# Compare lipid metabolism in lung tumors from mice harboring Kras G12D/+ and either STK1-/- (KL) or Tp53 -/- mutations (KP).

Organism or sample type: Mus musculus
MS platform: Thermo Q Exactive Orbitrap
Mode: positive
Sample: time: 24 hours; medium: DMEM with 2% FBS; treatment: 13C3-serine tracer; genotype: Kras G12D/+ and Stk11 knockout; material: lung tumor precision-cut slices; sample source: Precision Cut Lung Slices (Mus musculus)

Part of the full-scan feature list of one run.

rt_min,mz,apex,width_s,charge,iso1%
7.78,301.211,2.1e6,11,-,-
7.79,682.405,3.1e6,5,1,38
7.79,389.268,8.6e5,5,1,23
7.79,410.293,7.6e5,4,1,21
7.80,518.301,7.5e5,6,1,23
7.81,532.337,2.1e6,6,-,-
7.82,514.381,1.3e6,5,-,-
7.82,520.316,7.9e5,6,1,34
7.84,532.366,1.7e6,5,1,23
7.84,554.347,6.9e5,4,1,24
7.85,530.324,3.5e6,5,1,28
7.85,748.476,2.5e6,7,1,27
7.85,556.397,2.0e6,6,1,30
7.85,514.355,1.4e6,5,-,-
7.85,578.379,7.2e5,6,-,-
7.86,349.214,1.7e6,5,1,23
7.86,344.258,8.6e5,5,1,26
7.88,584.473,6.4e5,5,1,33
7.89,548.371,1.6e6,5,1,28
7.89,694.465,8.2e5,7,1,42
7.90,730.465,9.2e5,8,1,47
7.90,495.321,8.0e5,7,-,-
7.91,341.247,3.7e6,5,1,24
7.91,468.308,8.7e5,6,1,27
7.92,618.376,7.8e5,6,1,39
7.93,460.280,6.6e6,8,1,24
7.93,355.283,2.3e6,7,1,19
7.93,337.274,1.2e6,5,1,21
7.94,462.295,1.7e6,7,1,24
7.94,263.237,1.1e6,6,1,20
7.95,379.284,2.0e6,5,1,27
7.95,606.413,6.6e5,10,1,35
7.96,662.439,2.2e6,6,1,36
7.96,377.266,1.5e6,6,1,20
7.96,305.247,7.5e5,7,1,25
7.97,401.266,1.0e6,5,1,24
7.97,684.421,8.0e5,6,1,37
7.98,672.423,4.2e6,12,-,-
7.98,694.406,1.5e6,6,1,36
7.99,327.227,2.4e6,3,1,19
8.00,369.351,9.6e5,32,-,-
8.00,506.361,1.4e6,6,1,27
8.01,673.427,1.6e6,12,-,-
8.01,562.350,7.7e5,6,1,34
8.02,678.434,9.3e5,9,1,46
8.02,676.455,8.1e5,6,-,-
8.02,578.345,7.3e5,8,1,34
8.03,530.358,8.3e5,5,1,27
8.03,664.419,7.3e5,7,-,-
8.04,508.377,2.9e6,6,1,29
8.06,774.492,7.7e5,7,1,39
8.07,546.353,6.5e6,6,1,28
8.10,669.331,1.4e6,5,1,38
8.10,1013.565,1.1e6,5,1,67
8.10,1037.564,6.6e5,4,1,62
8.11,697.361,5.1e6,5,1,34
8.11,947.554,2.8e6,4,1,50
8.11,972.481,2.0e6,4,2,98
8.11,675.261,1.4e6,6,1,38
8.11,686.358,1.2e6,5,1,41
8.11,974.959,1.0e6,4,2,105
8.11,1291.133,7.5e5,4,1,34
8.12,696.354,4.8e6,6,-,-
8.12,1290.631,4.4e6,4,1,75
8.12,1295.586,1.9e6,5,1,78
8.12,656.808,1.1e6,5,2,81
8.12,581.243,9.9e5,4,1,24
8.12,1273.604,8.6e5,4,1,81
8.12,674.440,7.5e5,6,1,44
8.12,630.413,6.4e5,13,-,-
8.13,588.366,1.6e6,6,1,37
8.13,704.450,8.3e5,9,1,43
8.14,844.534,1.4e6,52,1,47
8.15,710.460,1.4e6,6,1,35
8.15,708.421,1.3e6,6,1,38
8.16,678.471,1.2e6,7,1,39
8.17,716.450,1.1e6,13,1,51
8.18,608.393,2.2e6,6,1,36
8.18,504.306,8.5e5,6,1,30
8.19,622.408,4.6e6,7,1,35
8.19,676.417,7.5e5,7,1,36
8.20,570.356,9.3e5,7,1,34
8.21,756.481,8.2e5,8,1,42
8.21,644.429,7.7e5,6,1,40
8.21,632.429,1.0e6,6,-,-
8.22,676.455,7.1e5,7,1,41
8.22,618.377,6.6e5,8,-,-
8.26,688.455,1.9e6,7,1,41
8.27,580.361,1.1e6,6,1,36
8.27,861.532,6.5e5,27,-,-
8.28,884.528,1.3e6,30,-,-
8.29,646.444,1.0e6,6,1,41
8.30,862.544,3.2e6,12,1,53
8.30,1069.717,1.4e6,4,1,55
8.30,879.541,6.8e5,12,-,-
8.31,562.327,2.8e6,6,1,26
8.31,583.419,1.5e6,6,1,28
8.31,827.526,6.8e5,41,-,-
8.32,602.381,1.8e6,6,1,34
8.32,736.476,1.1e6,6,1,35
